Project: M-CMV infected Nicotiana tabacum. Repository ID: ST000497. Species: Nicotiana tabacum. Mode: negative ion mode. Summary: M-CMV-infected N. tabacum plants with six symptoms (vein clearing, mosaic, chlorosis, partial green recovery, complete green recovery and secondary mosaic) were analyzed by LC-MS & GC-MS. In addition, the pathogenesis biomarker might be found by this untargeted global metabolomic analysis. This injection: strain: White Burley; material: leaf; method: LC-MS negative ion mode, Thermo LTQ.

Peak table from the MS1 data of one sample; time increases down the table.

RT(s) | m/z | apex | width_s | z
359 | 903.0 | 1.2e3 | 3 | -
359 | 421.4 | 1.1e3 | 4 | -
359 | 432.7 | 1.0e3 | 5 | -
359 | 684.8 | 9.4e2 | 4 | -
359 | 215.2 | 8.0e2 | 3 | -
359 | 968.7 | 4.2e3 | 9 | -
359 | 595.7 | 2.9e3 | 4 | -
359 | 398.3 | 2.3e3 | 4 | -
359 | 371.2 | 1.9e3 | 7 | -
359 | 301.3 | 1.1e3 | 3 | -
359 | 853.0 | 1.0e3 | 4 | -
359 | 799.6 | 1.0e3 | 3 | -
359 | 690.7 | 9.3e2 | 6 | -
360 | 228.8 | 2.6e3 | 2 | -
360 | 575.5 | 2.6e3 | 7 | -
360 | 343.4 | 2.0e3 | 19 | -
360 | 506.6 | 1.7e3 | 10 | -
360 | 520.6 | 1.7e3 | 10 | -
360 | 944.8 | 1.4e3 | 10 | -
360 | 264.4 | 8.9e2 | 4 | -
360 | 711.6 | 4.4e3 | 9 | -
360 | 315.1 | 3.6e3 | 4 | -
360 | 395.1 | 2.9e3 | 4 | -
360 | 655.2 | 2.0e3 | 4 | -
360 | 923.5 | 2.0e3 | 5 | -
360 | 278.5 | 1.9e3 | 3 | -
360 | 797.5 | 1.8e3 | 2 | -
360 | 429.3 | 1.7e3 | 11 | -
360 | 478.7 | 1.4e3 | 9 | -
360 | 611.0 | 1.1e3 | 3 | -
360 | 826.5 | 1.0e3 | 5 | -
360 | 493.6 | 1.0e3 | 6 | -
361 | 423.5 | 4.5e3 | 18 | -
361 | 437.5 | 4.4e3 | 14 | -
361 | 399.2 | 2.9e3 | 5 | -
361 | 920.8 | 1.9e3 | 4 | -
361 | 971.7 | 1.6e3 | 13 | -
361 | 88.0 | 1.5e3 | 11 | -
361 | 895.3 | 1.0e3 | 4 | -
361 | 193.1 | 8.6e2 | 3 | -
